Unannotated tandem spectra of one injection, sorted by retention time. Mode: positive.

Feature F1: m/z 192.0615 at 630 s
128.019 100
110.009 30
151.035 13
146.030 11
169.035 11
100.025 8
82.014 7
123.965 7
113.964 6
96.995 5
168.940 4
86.993 4
68.983 3
141.959 3
72.045 3
151.024 3
151.042 2
148.977 2

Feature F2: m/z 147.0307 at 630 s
124.015 100
123.965 76
64.928 13
105.954 8
142.026 8
147.031 6
106.005 5

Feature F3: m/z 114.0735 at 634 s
71.030 100
91.058 54
62.024 48
73.047 47
91.001 44
72.938 29
81.996 21
79.055 6
90.948 5
94.046 5
96.081 4
69.070 4
97.085 3
82.015 3
72.081 3
70.940 3
100.025 3
53.019 3

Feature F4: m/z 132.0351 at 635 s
88.005 100
89.002 70
97.010 16
79.000 16
115.964 13
79.997 12
122.019 12
98.008 10
117.960 9
100.014 7
111.021 6
116.972 4
99.004 4
112.018 3

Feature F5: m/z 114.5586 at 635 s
71.030 100
62.024 32
91.058 19
73.047 14
91.001 12
72.081 10
82.995 7
94.046 5
80.035 4
81.996 4
79.055 4
69.070 4
96.081 3
67.030 3
75.957 3
100.939 3
73.981 3
66.891 2

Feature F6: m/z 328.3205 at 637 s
263.905 100
286.921 19
281.916 14
245.895 10
263.865 8
235.895 6
235.871 6
258.886 4
207.875 3
173.791 3
91.083 3
159.076 3
176.869 3
173.866 3
165.193 3

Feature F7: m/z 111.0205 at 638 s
88.005 100
79.000 42
97.010 9
77.999 2

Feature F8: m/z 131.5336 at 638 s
88.005 100
79.000 24
115.964 14
97.010 10
111.021 5
122.020 4
116.972 3
112.977 2
103.949 2

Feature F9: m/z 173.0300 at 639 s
150.014 100
122.019 41
132.004 33
173.030 10
148.977 7
99.004 6
128.951 5
104.009 5
130.967 5
149.979 4
89.940 4
131.967 3
145.035 3
149.940 3
131.930 2
107.951 2

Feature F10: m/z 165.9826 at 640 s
142.967 100
102.022 38
84.012 17
120.033 12
165.983 11
125.038 7
124.956 5
83.930 4
124.977 4
115.964 4
121.987 4
143.049 2
124.087 2
130.992 2
113.964 2

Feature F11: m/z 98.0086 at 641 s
56.965 100
57.045 95
56.050 62
70.066 56
81.070 38
90.913 34

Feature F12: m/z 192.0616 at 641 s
128.019 100
110.009 31
151.035 13
146.030 11
169.035 10
123.965 9
113.964 8
82.014 7
100.025 7
96.996 6
68.983 5
168.940 4
141.959 4
86.993 4
151.024 3
118.984 3
136.964 3
150.022 3

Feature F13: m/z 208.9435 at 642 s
192.069 100
173.074 47
72.045 41
120.048 24
191.085 21
84.960 19
138.058 17
117.960 14
203.938 11
208.944 10
96.996 8
164.074 8
185.928 8
125.986 6
150.022 5
155.957 5
181.100 5
146.063 4

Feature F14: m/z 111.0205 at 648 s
88.005 100
79.000 34
97.010 10
77.999 4
69.994 2

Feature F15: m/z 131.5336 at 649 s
88.005 100
79.000 24
115.964 17
97.010 10
111.021 4
69.994 3
122.019 3
116.972 3

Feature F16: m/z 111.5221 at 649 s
88.005 100
89.002 67
79.000 26
79.997 13
97.010 11
98.008 9

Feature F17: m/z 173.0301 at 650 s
150.014 100
122.020 39
132.004 34
173.030 8
148.977 7
104.009 7
130.967 5
99.004 5
149.980 5
128.951 4
89.940 4
149.940 3
145.035 2
131.967 2
107.951 2

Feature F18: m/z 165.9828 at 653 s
142.967 100
102.022 33
84.012 13
165.983 10
125.038 8
120.033 8
124.957 6
121.987 5
115.964 4
83.930 4
71.008 2
124.978 2

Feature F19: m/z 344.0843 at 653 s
194.941 100
217.956 78
212.951 33
166.946 13
235.968 10
265.019 7
176.930 6
258.983 6
280.042 4
283.029 3
180.925 2
205.969 2
184.956 2
219.985 2

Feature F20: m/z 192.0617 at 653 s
128.019 100
110.009 32
151.035 12
146.030 11
169.035 9
100.025 9
123.965 9
82.014 6
96.996 6
113.964 5
86.993 5
168.940 4
151.024 4
68.983 4
118.984 4
141.959 3
169.052 3
146.980 2

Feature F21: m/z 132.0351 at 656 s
88.005 100
89.002 67
79.000 18
79.997 15
115.964 15
97.010 11
117.960 9
98.008 7
100.014 5
111.020 5
122.019 4
112.018 4
116.972 3
79.018 2
118.967 2
120.971 2

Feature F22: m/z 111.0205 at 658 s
88.005 100
79.000 40
97.010 5
69.994 2
87.005 2

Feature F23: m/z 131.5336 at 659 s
88.005 100
79.000 24
115.964 15
97.010 12
116.972 3
100.014 3
122.020 3
111.020 2

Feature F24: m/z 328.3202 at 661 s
263.905 100
286.921 19
281.915 18
263.890 16
245.894 14
235.871 10
263.865 9
207.875 8
245.880 7
235.896 6
95.016 5
304.933 4
225.886 3
229.245 3
266.297 3
168.884 3
229.735 3
209.874 3

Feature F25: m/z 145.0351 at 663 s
122.019 100
121.966 75
103.956 11
145.035 10
62.930 9
104.009 9
131.962 3
100.112 3
136.075 2
93.037 2

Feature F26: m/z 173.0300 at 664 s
150.014 100
122.019 43
132.004 38
173.030 9
130.966 8
148.977 8
104.009 6
128.951 6
149.978 5
89.940 5
99.004 4
107.951 3
149.940 3
131.967 3
131.930 3
80.993 2
145.035 2
105.935 2

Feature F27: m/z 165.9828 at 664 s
142.967 100
102.022 31
84.012 15
165.983 12
120.033 8
125.038 6
124.957 5
115.964 5
83.930 3
143.048 3
124.087 3

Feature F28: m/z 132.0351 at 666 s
88.005 100
89.003 65
79.000 21
115.964 14
97.010 11
117.960 10
79.997 9
98.008 8
111.021 6
100.014 5
122.020 4
79.018 4
116.972 3
112.018 3
99.004 3

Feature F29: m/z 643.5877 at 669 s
171.014 100
153.003 42
391.305 37
155.019 33
137.009 21
643.586 20
625.573 7
194.030 7
121.015 6
583.458 6
420.781 6
445.279 6
398.018 6
68.887 6
206.006 6
109.850 5
270.234 5
248.011 5

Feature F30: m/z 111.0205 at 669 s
88.005 100
79.000 31
97.010 10
77.999 2

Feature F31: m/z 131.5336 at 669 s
88.005 100
79.000 28
115.964 14
97.010 9
111.021 4
116.972 3
91.009 3
100.014 2

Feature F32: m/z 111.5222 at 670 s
88.005 100
89.003 63
79.000 26
79.997 20
97.010 12
98.008 8
56.965 2

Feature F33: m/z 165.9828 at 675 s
142.967 100
102.022 28
165.983 12
84.012 12
120.033 6
124.957 5
115.964 4
125.038 4
121.987 4
124.978 4
124.087 3
83.930 3
85.946 2

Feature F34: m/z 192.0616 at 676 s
128.019 100
110.009 33
151.035 14
146.030 10
169.035 9
123.964 9
82.014 7
100.025 7
113.964 6
96.996 6
141.959 5
151.024 4
86.993 3
72.045 3
78.985 3
68.983 3
146.980 3
118.984 3

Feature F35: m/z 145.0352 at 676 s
122.020 100
121.966 97
103.956 12
145.035 11
62.930 10
104.009 7
118.922 2

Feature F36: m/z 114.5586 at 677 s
71.030 100
62.025 38
91.058 12
82.995 11
91.001 10
73.047 9
81.996 8
72.081 7
92.000 6
69.070 3
94.045 3
67.030 3
82.014 2

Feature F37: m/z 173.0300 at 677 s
150.014 100
122.019 39
132.004 37
173.030 11
130.967 8
148.977 7
104.009 6
128.951 6
149.979 6
99.004 4
89.940 3
145.035 3
131.930 3
149.941 3
88.014 3
131.967 3
131.970 3
146.962 3

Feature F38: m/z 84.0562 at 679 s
84.056 100
56.050 49
64.049 4

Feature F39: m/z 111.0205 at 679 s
88.005 100
79.000 40
97.010 9
98.962 2

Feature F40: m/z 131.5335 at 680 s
88.005 100
79.000 28
115.964 17
97.010 10
93.002 2
98.962 2
65.065 2

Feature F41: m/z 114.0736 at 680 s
71.030 100
91.058 38
62.024 38
73.047 37
91.001 34
72.938 21
81.996 17
90.948 5
90.001 5
80.035 4
69.071 4
94.046 3
97.085 3
100.006 3
96.081 3
79.055 3
50.978 3

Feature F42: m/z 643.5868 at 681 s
171.014 100
153.003 41
391.305 36
643.587 31
155.019 24
137.008 18
121.013 7
194.030 5
58.024 4
227.274 4
389.288 4
504.617 4
421.908 3
198.784 3
245.806 3
86.121 3
255.799 3
86.043 3

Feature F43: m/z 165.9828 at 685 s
142.967 100
102.022 33
84.012 15
120.033 11
165.983 11
115.964 6
124.956 5
125.038 5
121.987 4
124.977 4
83.930 3
143.048 3
124.087 2

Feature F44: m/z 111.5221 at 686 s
88.005 100
89.002 59
79.000 31
79.997 20
97.010 10
98.008 8
91.006 3
98.962 2

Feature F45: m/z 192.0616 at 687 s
128.019 100
110.009 33
151.035 15
146.030 10
100.025 8
169.034 8
123.965 8
82.014 8
113.964 6
96.996 6
151.024 5
86.993 5
72.045 3
68.983 3
141.959 3
168.940 3
169.052 3
68.943 3

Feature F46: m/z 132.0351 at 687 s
88.005 100
89.002 72
78.999 22
115.964 16
79.997 15
97.010 14
117.960 9
98.008 7
111.021 6
116.972 4
100.014 4
122.020 4
91.009 2
50.036 2

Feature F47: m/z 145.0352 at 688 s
121.966 100
122.019 97
62.930 14
103.956 14
145.035 8
104.009 8
93.037 6
131.961 2
128.067 2

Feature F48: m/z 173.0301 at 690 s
150.014 100
122.019 41
132.004 38
173.030 11
148.977 10
130.966 10
104.009 7
128.951 7
149.979 6
99.004 5
89.940 5
131.967 4
145.035 4
131.930 4
131.969 4
107.951 3
113.964 3
149.940 3

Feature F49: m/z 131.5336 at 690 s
88.005 100
79.000 28
115.964 17
97.010 8
111.021 6
79.018 3
100.014 3
93.925 2
116.972 2
74.959 2
93.003 2
117.054 2

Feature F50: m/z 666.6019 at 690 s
171.014 100
153.003 41
391.306 35
643.587 28
155.019 22
137.009 21
121.014 5
194.030 4
389.290 3
414.322 3
178.035 3
407.301 2
625.574 2

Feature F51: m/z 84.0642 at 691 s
56.050 100
57.034 12
71.898 9
54.038 8

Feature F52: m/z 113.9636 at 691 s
71.030 100
91.001 59
73.047 45
91.058 43
62.024 38
81.996 25
72.938 22
90.001 6
100.006 6
90.948 6
79.055 5
96.081 4
82.014 4
97.084 4
100.025 4

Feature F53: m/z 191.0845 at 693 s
113.964 100
191.085 61
149.956 47
141.959 25
131.974 20
147.971 14
159.969 14
72.938 13
105.963 11
158.961 10
130.967 8
154.990 7
167.977 7
128.951 6
136.964 5
97.969 5
139.982 5
148.977 5

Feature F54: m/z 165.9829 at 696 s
142.967 100
102.022 35
165.983 15
84.012 14
125.038 9
120.033 8
124.956 5
115.965 5
83.930 4
121.987 3
124.088 2
112.982 2
116.972 2
124.978 2

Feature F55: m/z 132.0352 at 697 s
88.005 100
89.003 70
79.000 25
79.997 17
115.964 14
97.010 13
98.008 9
117.960 6
111.021 5
122.019 4
116.972 4
100.014 4
112.018 4
57.916 2

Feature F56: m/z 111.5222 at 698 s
88.005 100
89.003 69
79.000 28
79.997 18
97.010 9
98.008 7
91.006 2
69.994 2
100.011 2

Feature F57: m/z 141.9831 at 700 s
118.968 100
59.931 11
141.983 11
100.957 7
113.964 4
62.929 3
114.940 2

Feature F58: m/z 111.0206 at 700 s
88.005 100
79.000 37
97.010 6
70.901 2

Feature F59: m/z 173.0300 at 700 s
150.014 100
122.020 40
132.004 34
148.977 13
128.951 11
173.030 9
130.966 9
89.940 9
149.979 8
104.009 8
149.941 5
131.930 5
99.004 5
105.935 4
131.970 4
90.941 3
107.951 3
131.967 3

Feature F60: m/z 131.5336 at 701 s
88.005 100
79.000 34
115.964 24
97.010 8
100.014 5
111.021 3
116.972 3
69.994 3
83.997 2
89.945 2
89.941 2

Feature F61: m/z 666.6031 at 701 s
171.014 100
153.003 47
391.306 35
643.588 30
155.019 23
137.009 21
194.030 6
121.014 6
389.290 4
407.301 4
414.321 3
178.035 3
625.581 3

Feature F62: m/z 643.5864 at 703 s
171.014 100
153.003 44
643.589 30
391.306 29
155.019 26
137.009 20
121.014 6
194.030 5
389.290 4
258.172 3
226.041 2
122.033 2
107.015 2
279.061 2
54.919 2

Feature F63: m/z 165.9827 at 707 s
142.967 100
102.022 30
165.983 12
84.012 11
120.033 7
125.038 6
124.957 6
83.930 5
115.964 4
124.087 3
121.987 3
85.946 3
112.982 2

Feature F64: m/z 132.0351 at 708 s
88.005 100
89.002 64
78.999 23
115.964 14
97.010 11
79.997 9
98.008 8
111.020 6
117.960 6
116.972 4
100.014 4
79.019 3
112.018 3
118.968 2

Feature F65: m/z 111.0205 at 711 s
88.005 100
79.000 64
97.010 7
69.994 4
83.997 2

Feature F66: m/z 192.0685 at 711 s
128.019 100
110.009 34
192.069 22
151.035 15
100.025 10
146.030 10
123.965 9
169.035 8
82.014 7
96.996 7
72.045 5
113.964 4
68.983 4
141.959 4
151.024 4
86.993 3
78.985 3
150.022 3

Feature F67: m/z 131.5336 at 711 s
88.005 100
79.000 34
115.964 13
97.010 12
111.021 5
100.014 4
116.972 3
69.995 3

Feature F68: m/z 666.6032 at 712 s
171.014 100
153.003 41
391.306 33
643.588 28
155.019 24
137.009 17
194.030 5
121.014 4
389.291 4
407.300 3
178.035 3
414.322 2

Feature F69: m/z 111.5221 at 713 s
88.005 100
89.002 62
79.000 30
79.997 17
97.010 9
98.008 6

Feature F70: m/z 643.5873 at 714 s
171.014 100
153.003 40
643.588 33
391.306 29
155.019 21
137.008 17
194.030 7
121.014 5
389.289 3
407.300 3
178.035 2

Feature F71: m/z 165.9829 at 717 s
142.967 100
102.022 21
165.983 12
84.012 10
124.956 6
120.033 5
115.964 5
83.930 4
125.038 3
121.987 3
130.992 3
124.978 2
85.946 2
124.087 2

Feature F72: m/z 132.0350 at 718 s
88.005 100
89.002 67
79.000 20
115.964 15
79.997 12
97.010 11
98.008 9
117.960 8
111.021 8
100.014 4
112.018 4
91.009 3
116.972 3

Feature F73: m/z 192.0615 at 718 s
128.019 100
110.009 33
151.035 20
146.030 10
123.965 9
100.025 9
169.035 8
82.014 8
96.996 7
113.964 7
86.993 5
141.959 4
68.983 4
146.981 4
55.055 4
72.045 4
118.984 4
148.977 4

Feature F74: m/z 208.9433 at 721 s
192.069 100
72.045 52
173.074 51
120.048 28
191.085 23
138.058 19
117.960 17
84.960 17
164.074 9
96.996 8
181.100 6
208.944 6
146.063 6
203.938 5
155.957 5
78.985 5
185.928 4
150.022 4

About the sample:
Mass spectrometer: Q Exactive
Run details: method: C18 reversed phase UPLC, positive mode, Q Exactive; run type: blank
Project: Massive Cotton pos gutcontent faeces
